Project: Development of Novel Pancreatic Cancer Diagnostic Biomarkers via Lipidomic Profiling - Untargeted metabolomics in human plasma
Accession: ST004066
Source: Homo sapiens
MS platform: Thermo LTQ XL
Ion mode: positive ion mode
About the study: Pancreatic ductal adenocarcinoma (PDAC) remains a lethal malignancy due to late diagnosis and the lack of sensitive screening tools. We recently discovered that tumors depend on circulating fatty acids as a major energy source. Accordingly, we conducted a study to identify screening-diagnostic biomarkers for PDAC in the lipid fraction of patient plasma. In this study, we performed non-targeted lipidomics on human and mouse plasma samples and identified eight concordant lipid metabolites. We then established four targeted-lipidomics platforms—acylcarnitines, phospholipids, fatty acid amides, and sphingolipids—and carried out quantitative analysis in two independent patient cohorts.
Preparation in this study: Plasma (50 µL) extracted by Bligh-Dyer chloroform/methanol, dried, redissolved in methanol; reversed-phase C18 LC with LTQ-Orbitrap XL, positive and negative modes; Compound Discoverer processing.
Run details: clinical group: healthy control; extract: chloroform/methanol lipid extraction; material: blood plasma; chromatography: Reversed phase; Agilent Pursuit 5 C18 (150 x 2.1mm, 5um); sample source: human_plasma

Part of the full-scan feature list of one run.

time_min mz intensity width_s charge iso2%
0.27 185.116 3.9e5 5 - -
0.36 199.168 4.5e5 14 - -
0.49 185.116 3.8e5 10 - -
0.51 199.168 4.4e5 7 - -
0.63 205.085 4.9e5 41 - -
0.83 185.116 4.1e5 13 - -
0.87 199.168 4.3e5 18 - -
0.89 191.022 3.9e5 21 - -
1.03 185.116 4.5e5 6 - -
1.03 62.068 4.4e5 5 - -
1.04 199.168 4.7e5 5 - -
1.10 162.112 2.1e6 3 - -
1.10 204.122 1.8e6 2 - -
1.10 138.906 1.1e6 2 - -
1.10 80.947 1.7e6 5 - -
1.10 96.921 1.1e6 3 - -
1.11 203.052 8.0e6 10 - -
1.11 116.070 1.4e6 11 - -
1.14 118.086 3.0e6 15 - -
1.14 301.140 2.8e6 16 - -
1.15 140.067 1.3e6 8 - -
1.16 281.171 2.7e6 17 - -
1.16 216.922 1.2e6 4 - -
1.17 83.046 7.1e6 12 - -
1.17 136.047 9.1e5 4 - -
1.21 219.025 3.1e6 12 - -
1.22 90.976 3.7e6 11 - -
1.22 115.036 1.2e6 10 - -
1.23 226.950 2.7e6 8 - -
1.23 106.950 1.4e6 9 - -
1.24 158.963 3.2e6 10 - -
1.24 242.924 1.7e6 7 - -
1.24 174.937 1.1e6 5 - -
1.25 217.104 1.3e6 5 - -
1.27 135.002 1.2e6 6 - -
1.29 157.083 1.8e6 17 - -
1.31 414.214 1.0e6 10 - -
1.32 132.101 6.6e6 17 - -
1.34 166.085 2.5e6 16 - -
1.35 245.135 2.0e6 3 - -
1.39 145.016 1.3e6 95 - -
1.48 135.101 8.2e5 9 - -
1.49 229.140 3.3e6 5 - -
1.50 207.158 3.0e6 5 - -
1.51 224.185 1.1e6 3 - -
1.53 359.202 2.3e6 4 - -
1.53 391.228 1.7e6 4 - -
1.58 121.122 3.3e7 43 - -
1.62 288.216 1.0e6 4 - -
1.62 281.171 8.8e5 5 - -
1.64 405.244 1.1e6 3 - -
1.65 373.218 8.2e5 2 - -
1.72 376.258 4.0e7 9 1 2
1.72 393.284 2.3e7 20 1 -
1.72 398.239 1.0e7 27 1 -
1.79 61.064 9.9e6 164 - -
1.84 79.075 3.6e6 171 - -
1.84 205.074 1.5e6 94 - -
1.84 314.231 1.4e6 8 - -
1.84 419.259 7.7e5 2 - -
1.97 122.125 2.5e6 163 - -
1.98 189.096 4.5e5 4 - -
2.06 317.171 1.3e6 7 - -
2.06 121.122 3.2e7 13 - -
2.06 316.247 2.3e6 9 - -
2.13 135.101 1.3e6 145 - -
2.13 104.114 1.2e6 164 - -
2.27 260.236 3.2e6 7 1 -
2.32 121.122 3.4e7 16 - -
2.32 103.111 1.7e7 165 - -
2.32 157.083 9.4e5 58 - -
2.32 189.096 5.5e5 17 - -
2.39 83.046 4.3e5 8 - -
2.44 342.262 1.4e6 11 - -
2.46 199.168 6.4e5 47 - -
2.66 274.273 6.2e5 5 - -
2.68 185.116 4.4e5 8 - -
2.77 280.161 7.3e5 28 - -
2.80 121.122 2.9e7 102 - -
2.80 368.278 9.2e5 7 - -
2.81 288.288 3.5e6 10 - -
2.90 313.142 1.3e6 5 - -
2.91 259.189 1.3e7 8 - -
2.91 281.171 5.1e6 7 - -
2.91 276.216 1.1e6 5 - -
2.91 185.116 1.1e6 7 - -
2.91 344.278 1.0e6 7 - -
2.92 260.236 3.1e6 3 - -
2.96 205.084 2.3e6 9 - -
2.96 149.023 2.2e6 9 - -
2.97 279.158 9.3e6 10 1 -
2.97 301.140 5.8e6 8 1 -
3.02 145.016 8.7e5 9 - -
3.08 415.291 1.9e6 6 - -
3.10 393.310 2.6e7 6 1 -
3.11 288.288 2.3e6 7 - -
3.13 205.081 9.6e5 8 - -
3.14 290.283 4.3e6 7 1 -
3.16 358.293 2.2e6 7 - -
3.19 352.305 1.0e6 3 - -
3.26 370.294 1.9e6 10 - -
3.26 273.205 1.1e6 2 - -
3.29 287.220 5.7e6 5 1 -
3.29 304.247 4.1e6 5 - -
3.30 199.168 6.6e6 5 1 -
3.30 309.202 5.3e6 5 - -
3.30 111.116 1.5e6 5 - -
3.36 157.083 5.5e5 9 - -
3.40 329.257 8.1e5 4 - -
3.41 260.192 6.6e5 40 - -
3.49 468.306 1.1e6 4 - -
3.51 542.321 1.8e6 4 - -
3.52 564.304 5.6e5 2 - -
3.55 285.241 6.3e5 4 - -
3.55 304.247 6.2e5 2 - -
3.55 157.083 4.8e5 9 - -
3.62 494.322 3.2e6 5 1 -
3.62 516.304 8.0e5 4 - -
3.65 299.256 8.6e5 9 - -
3.70 228.231 7.6e5 2 - -
3.74 568.337 2.1e6 5 1 -
3.76 544.337 2.0e6 5 - -
3.76 482.322 9.6e5 4 - -
3.77 316.319 1.5e6 10 - -
3.79 336.324 6.7e5 2 - -
3.80 520.338 7.9e6 4 1 -
3.81 542.319 1.2e6 5 - -
3.84 352.319 5.9e5 2 - -
3.86 288.267 1.2e6 5 - -
3.89 214.252 1.1e6 8 - -
3.93 315.252 6.2e5 2 - -
3.93 199.168 5.5e5 11 - -
3.95 519.322 6.2e5 6 - -
3.95 522.353 4.9e5 2 - -
3.98 518.319 2.4e6 13 - -
3.98 280.262 4.7e5 2 - -
3.98 496.337 3.0e7 7 1 4
4.08 242.247 7.9e5 2 - -
4.10 522.353 1.0e7 6 1 -
4.10 544.335 1.5e6 5 - -
4.14 230.247 7.9e6 15 - -
4.14 318.314 2.3e6 7 - -
4.14 372.309 1.7e6 2 - -
4.14 377.264 1.3e6 2 - -
4.15 279.158 4.2e6 20 - -
4.16 316.319 2.7e6 5 - -
4.16 398.325 2.1e6 6 - -
4.18 365.301 2.9e6 12 - -
4.18 256.262 1.2e7 3 1 -
4.18 325.309 7.5e6 14 1 -
4.18 480.343 5.1e6 3 - -
4.18 343.319 4.4e6 14 - -
4.18 301.140 1.6e6 20 - -
4.24 510.354 2.6e6 9 - -
4.26 482.358 4.8e6 3 - -
4.28 304.260 2.1e6 2 - -
4.29 282.278 8.7e6 5 1 -
4.29 269.225 2.0e6 4 - -
4.31 353.265 2.5e6 7 - -
4.32 228.231 1.9e7 4 1 -
4.32 346.273 6.2e6 5 1 -
4.32 270.278 2.8e6 5 - -
4.32 525.372 1.5e6 2 - -
4.33 351.228 2.7e6 5 - -
4.34 508.374 2.0e6 3 - -
4.38 284.293 1.5e6 2 - -
4.38 283.273 1.1e7 3 1 -
4.39 379.280 2.6e6 2 - -
4.39 374.324 2.2e6 3 - -
4.39 337.281 2.2e6 2 - -
4.41 546.350 9.0e6 3 1 -
4.43 524.368 1.4e7 6 1 -
4.44 199.168 6.6e5 3 - -
4.50 298.309 1.4e7 3 1 -
4.54 242.247 7.1e6 4 1 -
4.54 270.278 1.8e7 4 1 -
4.54 292.260 1.5e6 3 - -
4.58 324.325 1.2e6 2 - -
4.64 306.275 1.0e7 3 1 -
4.64 284.293 8.9e6 4 1 -
4.66 413.264 1.3e7 7 1 -
4.66 424.340 2.9e6 9 - -
4.67 391.282 3.3e7 6 1 -
4.68 149.023 3.2e6 8 - -
4.70 473.315 3.3e6 4 - -
4.71 310.309 1.0e7 3 1 -
4.71 332.291 8.6e6 3 - -
4.71 371.314 6.4e6 4 - -
4.73 393.296 2.0e6 4 - -
4.74 381.296 7.1e6 5 1 -
4.74 312.325 4.8e6 4 - -
4.78 256.262 6.7e7 5 1 -
4.78 298.309 3.1e6 4 - -
4.78 284.293 9.2e5 2 - -
4.79 301.139 1.2e6 8 - -
4.80 281.171 7.3e5 7 - -
4.80 325.308 6.4e5 12 - -
4.82 336.325 1.1e6 3 - -
4.82 244.262 8.1e5 7 - -
4.84 311.304 7.4e6 4 1 -
4.86 219.173 7.7e5 4 - -
4.88 199.168 4.5e5 4 - -
4.88 260.192 4.5e5 8 - -
4.88 371.314 3.9e5 6 - -
4.91 122.125 8.6e5 23 - -
4.92 280.161 3.5e5 5 - -
4.95 326.340 1.0e7 4 1 -
4.97 324.325 7.6e5 4 - -
4.98 280.262 5.9e5 3 - -
5.03 270.278 3.8e6 4 - -
5.04 298.309 1.7e7 4 1 -
5.04 320.291 1.7e6 4 - -
5.04 419.313 8.0e5 9 - -
5.06 312.325 1.3e6 3 - -
5.06 352.356 1.0e6 3 - -
5.06 282.278 9.5e5 17 - -
5.06 340.356 6.1e5 2 - -
5.13 360.322 8.1e6 5 1 -
5.15 338.340 2.1e7 5 1 -
5.15 457.339 3.3e6 6 1 -
5.17 323.233 1.9e6 5 - -
5.17 435.358 2.0e7 5 1 -
5.17 98.984 1.2e6 4 - -
5.20 122.125 8.8e5 52 - -
5.24 340.356 4.3e6 4 1 -
5.25 407.384 1.8e6 16 - -
5.25 362.337 1.1e6 3 - -
5.25 205.085 5.5e5 27 - -
5.26 284.293 4.5e7 5 1 2
5.27 366.321 1.3e6 4 - -
5.27 391.282 5.9e5 26 - -
5.35 298.309 1.1e6 5 - -
5.35 354.371 4.5e5 2 - -
5.35 157.083 3.6e5 9 - -
5.36 281.171 8.7e5 34 - -
5.36 340.319 7.0e5 6 - -
5.36 260.192 4.3e5 23 - -
5.37 149.022 6.6e5 33 - -
5.42 301.140 1.4e6 30 - -
5.43 280.161 4.5e5 18 - -
5.44 135.101 5.0e5 49 - -
5.50 400.340 9.8e5 13 - -
5.50 372.291 5.5e5 10 - -
5.52 308.293 1.7e6 4 - -
5.52 209.051 4.7e5 28 - -
5.59 429.371 1.7e6 4 1 -
5.60 586.436 7.0e5 3 - -
5.61 242.283 6.6e6 14 1 -
5.66 340.356 5.4e5 3 - -
5.68 366.371 4.6e5 2 - -
5.73 675.541 1.5e6 5 1 -
5.74 195.035 3.2e5 8 - -
5.75 258.278 2.7e7 26 1 1
5.81 701.556 1.6e6 6 1 -
5.84 312.324 5.7e5 4 - -
5.85 442.352 2.0e6 5 1 -
5.92 494.564 1.3e6 17 1 -
5.92 426.356 1.1e6 20 - -
5.92 209.051 3.9e5 14 - -
5.92 205.085 2.8e5 7 - -
5.93 260.284 3.4e5 4 - -
5.94 195.035 3.4e5 14 - -
5.94 157.083 2.7e5 10 - -
6.01 689.557 7.4e5 5 - -
6.04 185.092 3.3e5 25 - -
6.04 260.192 2.6e5 8 - -
6.04 143.045 2.5e5 6 - -
6.12 780.550 1.0e6 8 1 -
6.16 83.046 2.5e5 9 - -
6.20 104.114 2.4e5 48 - -
6.22 281.171 2.8e5 6 - -
6.22 756.549 1.9e5 2 - -
6.23 301.139 3.2e5 6 - -
6.23 149.022 2.0e5 3 - -
6.28 703.571 3.7e6 4 1 10
6.28 663.451 1.1e6 5 1 -
6.39 806.565 8.0e5 9 1 13
6.44 379.352 2.6e6 6 1 -
6.50 782.567 9.3e5 6 1 13
6.56 808.581 1.4e5 5 - -
6.60 758.566 1.3e6 8 1 13
6.71 259.281 3.4e5 12 - -
6.71 195.035 2.0e5 13 - -
6.71 209.050 2.3e5 14 - -
6.72 143.045 2.1e5 12 - -
6.73 185.092 3.1e5 14 - -
6.73 83.046 2.5e5 14 - -
6.87 281.171 3.3e5 5 - -
6.89 808.581 6.1e5 6 1 -
6.90 818.602 5.2e5 4 - -
6.91 784.581 8.4e5 6 1 -
6.92 792.587 5.0e5 5 - -
6.92 452.480 4.5e5 7 - -
6.92 743.574 4.5e5 4 - -
6.94 369.349 5.0e6 4 1 -
6.95 742.570 9.0e5 5 - -
6.96 61.064 4.0e6 9 - -
6.96 772.581 5.4e5 5 - -
6.97 768.587 1.6e6 5 1 -
7.00 301.139 5.8e5 12 - -
7.00 794.602 4.2e5 3 - -
7.00 149.022 3.8e5 4 - -
7.00 279.158 1.2e6 11 - -
7.00 281.170 3.5e5 4 - -
7.02 185.092 2.7e5 4 - -
7.05 734.565 1.4e5 5 - -
7.08 834.597 3.1e5 9 1 -
7.14 760.582 9.9e5 8 1 10
7.24 811.601 2.0e5 6 - -
7.28 810.597 4.4e5 8 - -
7.28 185.092 3.8e5 11 - -
7.28 143.045 2.8e5 11 - -
7.28 83.046 2.4e5 20 - -
7.28 115.014 1.7e5 5 - -
7.32 149.022 1.8e5 5 - -
7.39 787.601 2.9e5 11 - -
7.42 786.598 6.2e5 11 - -
7.55 135.101 4.3e5 79 - -
7.55 199.168 2.3e5 9 - -
7.55 272.293 4.0e5 28 - -
7.55 391.282 3.0e5 8 - -
7.55 280.161 2.8e5 10 - -
7.61 421.399 2.6e5 6 - -
7.61 104.114 2.4e5 6 - -
7.66 812.613 2.4e5 4 - -
7.73 480.512 2.1e6 10 1 -
7.74 259.189 2.0e6 617 - -
7.75 195.035 2.7e5 19 - -
7.79 149.022 4.6e5 29 - -
7.79 391.282 3.5e5 15 - -
7.80 279.158 2.0e6 30 1 -
7.81 260.192 3.2e5 33 - -
7.85 205.085 4.0e5 29 - -
7.85 258.278 1.8e6 30 - -
7.92 195.035 2.4e5 5 - -
7.97 759.634 2.9e5 5 - -
8.02 115.014 2.6e5 7 - -
8.03 482.951 3.4e5 39 - -
8.06 788.613 3.0e5 7 - -
8.14 270.314 3.2e6 18 1 -
8.19 811.666 3.6e5 7 - -
8.37 286.309 2.3e7 40 1 2
8.37 205.085 3.0e5 12 - -
8.40 391.282 3.3e5 5 - -
8.41 83.046 4.4e5 15 - -
8.57 259.281 3.6e5 4 - -
8.60 391.282 3.2e5 9 - -
8.61 302.143 2.7e5 6 - -
8.62 205.085 3.4e5 4 - -
8.65 647.456 6.9e5 10 - -
8.69 149.022 4.3e5 47 - -
8.75 509.545 1.3e6 10 - -
8.77 83.046 5.8e5 23 - -
8.78 508.543 3.4e6 11 - -
8.85 259.281 4.6e5 15 - -
8.93 281.171 1.4e6 45 - -
8.94 301.139 2.4e6 42 1 -
8.94 258.278 2.3e6 44 - -
8.97 115.014 3.1e5 4 - -
9.01 463.445 7.1e6 8 1 -
9.07 787.665 2.5e5 5 - -
9.09 813.681 5.5e5 13 1 -
9.23 115.014 3.4e5 50 - -
9.39 280.161 2.4e5 5 - -
9.67 391.282 3.3e5 72 - -
9.67 280.161 2.6e5 3 - -
10.00 259.281 4.3e5 51 - -
10.05 135.101 3.2e5 114 - -
10.12 536.574 1.4e6 14 1 -
10.14 83.046 3.3e5 15 - -
10.20 115.014 3.0e5 9 - -
10.32 494.527 3.0e5 4 - -
10.35 122.125 3.2e5 40 - -
10.41 259.281 4.3e5 21 - -
10.44 258.278 2.4e6 83 - -
10.56 157.061 2.5e5 5 - -
10.88 157.067 2.9e5 4 - -
10.96 122.125 2.9e5 5 - -
10.98 135.101 2.6e5 7 - -
11.11 135.101 2.6e5 8 - -
11.16 122.125 2.7e5 8 - -
11.27 157.061 2.7e5 4 - -
11.27 100.998 2.6e5 4 - -
11.40 226.950 3.2e5 48 - -
11.42 100.998 2.8e5 13 - -
11.42 122.125 2.7e5 6 - -
11.48 157.061 3.0e5 9 - -
11.53 369.349 3.4e5 9 - -
11.62 122.125 3.0e5 10 - -
11.70 100.998 2.7e5 18 - -
11.87 157.067 2.9e5 4 - -
11.94 122.125 3.1e5 8 - -
11.95 157.061 2.7e5 4 - -
12.00 157.067 2.9e5 4 - -
12.12 522.558 4.1e5 9 - -
12.12 157.061 3.0e5 5 - -
12.22 157.061 2.8e5 5 - -
12.31 122.125 4.2e5 63 - -
12.32 135.101 3.3e5 11 - -
12.37 226.950 4.7e5 64 - -
